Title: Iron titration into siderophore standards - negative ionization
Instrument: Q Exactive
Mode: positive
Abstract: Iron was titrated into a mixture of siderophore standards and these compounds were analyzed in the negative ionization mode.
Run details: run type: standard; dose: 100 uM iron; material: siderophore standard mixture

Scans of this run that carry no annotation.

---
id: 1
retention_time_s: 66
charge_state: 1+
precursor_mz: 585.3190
m_z: [585.319, 568.290, 567.310, 549.294, 485.223, 468.275, 467.208, 449.200, 439.213, 425.197, 385.203, 368.176, 367.194, 312.930, 312.896, 303.113, 285.103, 241.114, 226.952, 158.965, 90.977, 80.949]
rel_int: [100, 3, 2, 1, 1, 1, 11, 2, 8, 6, 14, 9, 2, 2, 2, 2, 2, 2, 2, 3, 6, 1]

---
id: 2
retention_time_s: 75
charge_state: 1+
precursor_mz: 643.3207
m_z: [643.325, 625.321, 607.296, 543.307, 525.295, 508.274, 490.259, 461.954, 443.208, 426.461, 426.179, 355.680, 216.771, 173.837, 108.853, 84.082, 80.109]
rel_int: [100, 4, 4, 30, 7, 12, 6, 3, 6, 3, 4, 3, 3, 3, 3, 3, 3]

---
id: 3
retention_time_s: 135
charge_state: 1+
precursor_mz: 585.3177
m_z: [585.319, 579.906, 568.290, 567.306, 508.269, 467.209, 453.143, 439.212, 425.197, 385.203, 368.177, 367.192, 354.342, 303.113, 285.103, 241.113, 172.933, 137.182, 112.115, 104.956, 84.081, 81.061]
rel_int: [100, 2, 4, 2, 2, 11, 1, 9, 5, 12, 10, 3, 1, 2, 2, 2, 1, 1, 1, 1, 1, 1]

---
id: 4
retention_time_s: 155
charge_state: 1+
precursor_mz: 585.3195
m_z: [585.320, 568.291, 499.488, 477.506, 467.209, 439.215, 425.197, 420.510, 385.201, 368.177, 312.966, 312.937, 312.903, 312.861, 311.203, 220.828]
rel_int: [100, 4, 2, 2, 10, 5, 5, 2, 13, 11, 3, 4, 3, 2, 2, 2]

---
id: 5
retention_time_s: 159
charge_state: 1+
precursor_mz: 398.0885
m_z: [398.089, 356.077, 333.026, 327.051, 313.036, 309.042, 301.036, 291.030, 283.026, 266.060, 241.013, 224.997, 216.020, 210.011, 201.032, 199.017, 185.001, 182.014, 166.990, 157.990, 131.974, 112.076]
rel_int: [100, 3, 4, 3, 5, 4, 15, 3, 6, 2, 4, 3, 3, 4, 3, 16, 3, 4, 5, 5, 2, 3]

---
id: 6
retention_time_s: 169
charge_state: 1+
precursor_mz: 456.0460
m_z: [456.047, 420.075, 398.089, 396.096, 312.927, 312.896, 310.043, 301.036, 209.000, 199.017, 197.963]
rel_int: [70, 9, 100, 8, 12, 9, 7, 11, 6, 7, 6]

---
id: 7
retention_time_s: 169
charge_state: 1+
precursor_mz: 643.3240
m_z: [643.324, 625.316, 549.694, 543.308, 525.300, 508.273, 490.266, 443.209, 426.185, 425.193, 312.958, 312.928, 312.897, 238.049]
rel_int: [100, 5, 4, 33, 4, 11, 7, 9, 3, 4, 7, 7, 4, 3]

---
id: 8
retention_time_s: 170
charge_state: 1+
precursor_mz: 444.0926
m_z: [403.093, 398.089, 343.023, 337.061, 333.027, 313.037, 312.973, 312.943, 312.915, 309.039, 301.036, 284.069, 283.026, 241.013, 216.021, 210.009, 201.032, 199.016, 185.002, 182.013, 166.990, 157.990]
rel_int: [5, 100, 3, 3, 5, 4, 3, 4, 3, 3, 12, 2, 3, 3, 3, 4, 2, 12, 3, 2, 3, 3]

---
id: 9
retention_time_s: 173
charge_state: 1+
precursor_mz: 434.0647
m_z: [398.089, 396.094, 333.024, 312.947, 312.919, 309.041, 301.036, 291.030, 283.025, 241.015, 224.996, 201.033, 199.017, 185.001, 182.985, 166.991, 157.990, 112.076]
rel_int: [100, 3, 3, 2, 2, 3, 13, 3, 4, 2, 2, 2, 13, 2, 2, 3, 3, 2]

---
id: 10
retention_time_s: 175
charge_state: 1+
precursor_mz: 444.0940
m_z: [403.093, 398.089, 356.079, 338.066, 333.025, 313.036, 309.041, 301.036, 291.030, 283.026, 266.061, 266.023, 241.014, 224.996, 216.019, 210.009, 199.017, 185.001, 182.985, 182.014, 166.990, 157.990]
rel_int: [5, 100, 3, 2, 5, 5, 3, 14, 3, 4, 2, 2, 4, 3, 3, 3, 14, 3, 2, 3, 3, 5]

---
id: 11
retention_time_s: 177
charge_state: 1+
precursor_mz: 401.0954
m_z: [401.096, 383.124, 373.104, 341.114, 323.104, 323.066, 312.950, 312.920, 312.891, 299.102, 293.067, 281.093, 268.023, 226.049, 225.017, 201.017, 199.017, 198.017, 192.913, 156.991, 140.996, 98.976]
rel_int: [100, 50, 6, 11, 7, 7, 6, 10, 7, 8, 8, 17, 6, 10, 13, 8, 5, 8, 6, 6, 12, 9]

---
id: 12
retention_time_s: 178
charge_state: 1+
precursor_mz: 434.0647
m_z: [398.089, 333.026, 313.038, 312.944, 312.915, 309.040, 301.036, 291.030, 283.027, 266.060, 241.014, 224.996, 216.019, 210.010, 201.032, 199.017, 185.001, 184.949, 182.014, 173.014, 166.990, 157.990]
rel_int: [100, 3, 3, 3, 3, 3, 11, 2, 5, 3, 3, 2, 3, 3, 3, 15, 3, 2, 6, 2, 3, 5]

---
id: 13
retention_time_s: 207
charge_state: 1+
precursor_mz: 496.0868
m_z: [496.087, 478.075, 460.543, 450.077, 434.086, 424.102, 370.827, 367.066, 312.945, 312.914, 312.882, 292.011, 277.025, 253.024, 165.064, 140.998, 132.088, 96.993]
rel_int: [100, 17, 6, 6, 9, 10, 6, 7, 13, 14, 9, 10, 6, 8, 25, 6, 6, 6]

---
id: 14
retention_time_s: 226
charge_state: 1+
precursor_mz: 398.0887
m_z: [398.089, 313.035, 312.847, 312.817, 312.776, 309.041, 301.036, 294.054, 291.030, 283.024, 268.036, 241.015, 216.020, 201.033, 199.017, 185.000, 184.029, 182.014, 157.990, 141.995, 112.076, 99.949]
rel_int: [100, 4, 4, 8, 4, 5, 18, 3, 5, 3, 3, 5, 3, 3, 13, 4, 3, 3, 4, 3, 4, 3]

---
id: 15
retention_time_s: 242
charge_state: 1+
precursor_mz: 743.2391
m_z: [743.241, 715.239, 571.159, 457.106, 400.092, 399.088, 398.085, 341.054, 336.040, 323.043, 295.050, 281.038, 279.061, 278.060, 272.033, 240.044, 238.028, 202.035, 201.033, 200.020, 199.017, 112.076]
rel_int: [100, 9, 14, 8, 9, 15, 9, 9, 8, 11, 10, 9, 18, 15, 14, 12, 10, 14, 30, 10, 18, 26]

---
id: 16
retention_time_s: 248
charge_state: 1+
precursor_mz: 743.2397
m_z: [743.242, 715.248, 571.157, 570.156, 543.164, 457.113, 400.088, 399.086, 398.089, 372.097, 370.090, 352.039, 341.061, 325.064, 323.042, 281.039, 278.059, 201.033, 199.017, 131.975, 113.080, 112.076]
rel_int: [100, 11, 18, 11, 8, 8, 11, 8, 7, 8, 10, 7, 7, 7, 6, 7, 11, 21, 13, 7, 8, 19]

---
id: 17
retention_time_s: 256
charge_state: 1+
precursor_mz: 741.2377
m_z: [741.238, 723.225, 713.241, 586.180, 569.154, 541.159, 512.131, 455.109, 427.116, 398.088, 397.068, 370.093, 323.046, 278.058, 268.039, 256.038, 252.044, 240.044, 201.032, 199.017, 183.023, 112.076]
rel_int: [100, 5, 11, 4, 32, 14, 10, 13, 5, 22, 7, 20, 5, 6, 5, 4, 4, 5, 16, 11, 5, 8]

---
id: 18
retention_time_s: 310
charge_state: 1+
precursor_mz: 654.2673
m_z: [654.267, 537.221, 312.858, 312.828, 312.797, 293.314, 274.299, 257.058, 240.032, 227.877]
rel_int: [100, 10, 12, 13, 12, 6, 6, 8, 8, 5]

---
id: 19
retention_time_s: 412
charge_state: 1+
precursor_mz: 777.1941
m_z: [777.190, 641.180, 623.166, 597.152, 580.143, 540.131, 462.144, 461.138, 446.111, 405.123, 388.096, 379.109, 378.100, 348.066, 173.224, 91.946]
rel_int: [33, 52, 7, 100, 7, 39, 17, 9, 6, 18, 9, 22, 8, 7, 5, 7]

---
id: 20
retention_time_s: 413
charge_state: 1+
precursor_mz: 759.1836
m_z: [759.184, 755.877, 623.167, 605.156, 543.914, 540.133, 453.110, 432.867, 405.122, 404.114, 361.096, 348.064, 347.059, 312.892, 312.863, 312.834, 312.803, 194.082, 141.103, 137.024]
rel_int: [100, 5, 71, 5, 4, 11, 4, 6, 42, 19, 11, 29, 5, 5, 9, 7, 6, 9, 4, 5]

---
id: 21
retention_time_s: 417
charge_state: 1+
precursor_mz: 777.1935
m_z: [777.195, 759.176, 733.171, 641.179, 623.162, 597.152, 540.131, 488.120, 462.144, 461.135, 444.108, 431.102, 405.124, 404.116, 379.107, 378.100, 361.095, 348.064, 347.056, 322.085, 312.843, 312.814]
rel_int: [28, 4, 13, 34, 5, 100, 40, 5, 29, 9, 5, 4, 21, 12, 9, 4, 5, 7, 5, 4, 5, 4]

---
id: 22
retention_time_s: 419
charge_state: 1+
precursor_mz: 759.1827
m_z: [759.184, 623.168, 605.154, 540.130, 522.119, 488.154, 471.135, 470.126, 431.104, 405.122, 404.114, 387.077, 374.080, 365.067, 361.099, 348.064, 347.057, 308.009, 204.080, 194.082, 141.103, 137.024]
rel_int: [100, 72, 3, 11, 3, 4, 4, 3, 3, 44, 27, 3, 3, 6, 8, 26, 7, 7, 3, 4, 3, 7]

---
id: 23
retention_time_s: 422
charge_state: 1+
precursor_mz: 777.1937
m_z: [777.195, 733.169, 641.179, 597.152, 579.138, 540.129, 522.120, 488.124, 462.146, 461.134, 444.101, 431.101, 405.126, 404.114, 379.108, 378.096, 361.094, 348.065, 322.084, 321.076, 312.825, 312.796]
rel_int: [32, 18, 31, 100, 7, 38, 8, 11, 38, 6, 5, 7, 19, 19, 10, 5, 5, 17, 8, 6, 7, 6]

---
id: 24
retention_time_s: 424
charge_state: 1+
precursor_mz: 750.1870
m_z: [750.188, 604.469, 574.421, 549.142, 531.133, 513.127, 495.116, 450.289, 430.089, 391.041, 312.820, 312.790, 99.064]
rel_int: [100, 6, 5, 6, 31, 61, 6, 4, 5, 5, 10, 10, 4]

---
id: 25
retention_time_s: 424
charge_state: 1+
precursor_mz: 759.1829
m_z: [759.183, 623.270, 623.168, 540.127, 488.151, 405.123, 404.114, 403.106, 374.081, 365.069, 361.098, 348.064, 347.058, 321.078, 312.854, 312.825, 312.795, 308.010, 291.007, 202.065, 194.081, 137.023]
rel_int: [100, 4, 78, 12, 3, 42, 23, 4, 4, 8, 9, 26, 8, 4, 3, 6, 4, 5, 4, 3, 4, 8]

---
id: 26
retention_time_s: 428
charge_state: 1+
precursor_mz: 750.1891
m_z: [750.190, 667.161, 596.167, 578.154, 549.150, 531.136, 530.139, 513.198, 513.125, 496.098, 495.117, 487.108, 476.094, 456.066, 312.838, 312.808, 312.776, 312.732, 194.083, 137.024, 107.123, 96.081]
rel_int: [100, 2, 2, 2, 4, 30, 2, 3, 60, 2, 4, 2, 3, 2, 2, 4, 3, 2, 2, 2, 2, 3]

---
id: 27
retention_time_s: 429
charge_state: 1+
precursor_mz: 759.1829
m_z: [759.183, 623.168, 540.129, 476.374, 405.124, 404.113, 365.067, 361.097, 348.064, 347.058, 321.080, 312.829, 312.798, 312.765, 194.082, 137.023, 129.006, 119.090, 101.986, 97.131]
rel_int: [100, 76, 14, 5, 38, 16, 10, 6, 22, 5, 5, 9, 11, 7, 5, 6, 5, 4, 5, 4]

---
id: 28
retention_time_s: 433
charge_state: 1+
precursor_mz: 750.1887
m_z: [750.189, 712.658, 549.156, 531.137, 513.125, 495.115, 487.112, 372.042, 312.839, 312.810, 273.941, 96.082]
rel_int: [100, 5, 4, 30, 60, 4, 4, 3, 7, 6, 3, 4]

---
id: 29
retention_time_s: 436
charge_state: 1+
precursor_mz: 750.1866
m_z: [750.190, 667.155, 632.120, 531.136, 513.126, 495.114, 487.107, 485.989, 312.854, 312.825, 312.795, 114.907]
rel_int: [100, 5, 5, 25, 57, 9, 7, 6, 7, 12, 9, 5]

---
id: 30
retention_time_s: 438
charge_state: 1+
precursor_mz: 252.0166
m_z: [247.012, 242.893, 230.999, 229.021, 229.001, 228.950, 219.877, 212.882, 210.940, 205.935, 201.866, 187.925]
rel_int: [20, 17, 14, 15, 100, 30, 17, 8, 11, 13, 12, 8]

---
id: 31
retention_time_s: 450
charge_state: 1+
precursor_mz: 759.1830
m_z: [759.183, 623.168, 605.160, 568.126, 540.131, 488.158, 470.126, 443.101, 431.097, 405.122, 404.115, 387.071, 365.067, 361.098, 348.064, 347.056, 321.076, 320.071, 308.009, 194.081, 141.102, 137.024]
rel_int: [100, 76, 3, 4, 10, 4, 3, 3, 4, 43, 25, 4, 6, 10, 28, 9, 3, 3, 5, 5, 3, 6]

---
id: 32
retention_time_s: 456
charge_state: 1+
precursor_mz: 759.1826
m_z: [759.183, 623.168, 605.153, 568.121, 540.131, 487.149, 471.135, 431.101, 405.122, 404.114, 365.067, 361.098, 348.065, 347.058, 330.056, 322.086, 321.079, 308.011, 291.007, 194.082, 141.103, 137.023]
rel_int: [100, 72, 3, 5, 7, 4, 4, 4, 39, 22, 5, 11, 22, 7, 3, 3, 4, 4, 3, 5, 3, 4]

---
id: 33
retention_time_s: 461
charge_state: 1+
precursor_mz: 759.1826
m_z: [759.184, 623.167, 540.129, 522.119, 483.072, 431.099, 422.769, 405.123, 404.114, 365.068, 361.096, 350.049, 348.065, 347.056, 321.078, 194.082, 141.102, 137.024, 91.946, 90.057]
rel_int: [100, 83, 10, 4, 5, 4, 3, 45, 28, 11, 10, 4, 27, 9, 5, 10, 3, 9, 4, 3]

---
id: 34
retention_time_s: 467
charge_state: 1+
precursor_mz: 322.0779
m_z: [299.062, 283.031, 281.052, 266.999]
rel_int: [100, 11, 15, 3]

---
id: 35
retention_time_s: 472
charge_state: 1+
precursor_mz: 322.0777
m_z: [299.062, 283.031, 281.051, 267.000]
rel_int: [100, 12, 17, 3]

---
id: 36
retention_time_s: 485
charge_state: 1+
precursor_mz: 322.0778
m_z: [299.062, 283.030, 281.051, 267.000, 263.239]
rel_int: [100, 15, 18, 4, 2]

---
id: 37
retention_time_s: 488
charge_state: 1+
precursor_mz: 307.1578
m_z: [307.158, 283.086, 267.091, 261.016, 257.033, 255.054, 248.992, 247.012, 241.038, 239.059, 232.996, 230.981, 229.002, 225.043, 219.988, 214.986, 213.007, 210.991, 203.027, 198.990, 197.012, 80.949]
rel_int: [46, 9, 8, 7, 38, 22, 8, 18, 13, 15, 12, 11, 100, 9, 9, 52, 25, 4, 4, 8, 10, 4]

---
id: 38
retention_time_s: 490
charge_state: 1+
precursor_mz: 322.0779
m_z: [312.737, 299.062, 283.030, 281.051, 267.000]
rel_int: [2, 100, 12, 16, 3]

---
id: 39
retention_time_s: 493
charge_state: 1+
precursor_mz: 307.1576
m_z: [307.158, 283.084, 275.044, 267.091, 261.014, 257.033, 255.054, 248.992, 247.013, 241.038, 239.059, 232.996, 230.981, 229.002, 225.043, 219.989, 214.986, 213.007, 210.991, 198.991, 197.012, 80.948]
rel_int: [46, 7, 4, 7, 4, 29, 20, 8, 18, 13, 16, 11, 14, 100, 9, 8, 40, 23, 3, 7, 10, 4]

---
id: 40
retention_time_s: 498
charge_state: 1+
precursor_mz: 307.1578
m_z: [307.157, 283.086, 275.044, 267.090, 257.033, 255.054, 248.991, 247.012, 241.038, 239.059, 232.997, 230.981, 229.002, 225.042, 219.989, 214.986, 213.006, 210.991, 203.027, 198.992, 197.012, 80.948]
rel_int: [41, 7, 4, 6, 31, 20, 6, 17, 13, 15, 10, 13, 100, 9, 7, 38, 21, 4, 4, 8, 9, 4]

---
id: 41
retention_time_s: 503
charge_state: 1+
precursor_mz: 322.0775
m_z: [299.062, 283.030, 281.051]
rel_int: [100, 13, 13]

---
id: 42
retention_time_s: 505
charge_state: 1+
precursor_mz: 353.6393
m_z: [351.205, 320.162, 313.216, 286.133, 277.118, 233.093, 220.061, 194.083, 194.046, 192.066, 141.102, 138.027, 137.024, 109.029, 80.949]
rel_int: [3, 3, 4, 6, 14, 7, 3, 4, 3, 7, 12, 4, 100, 2, 7]
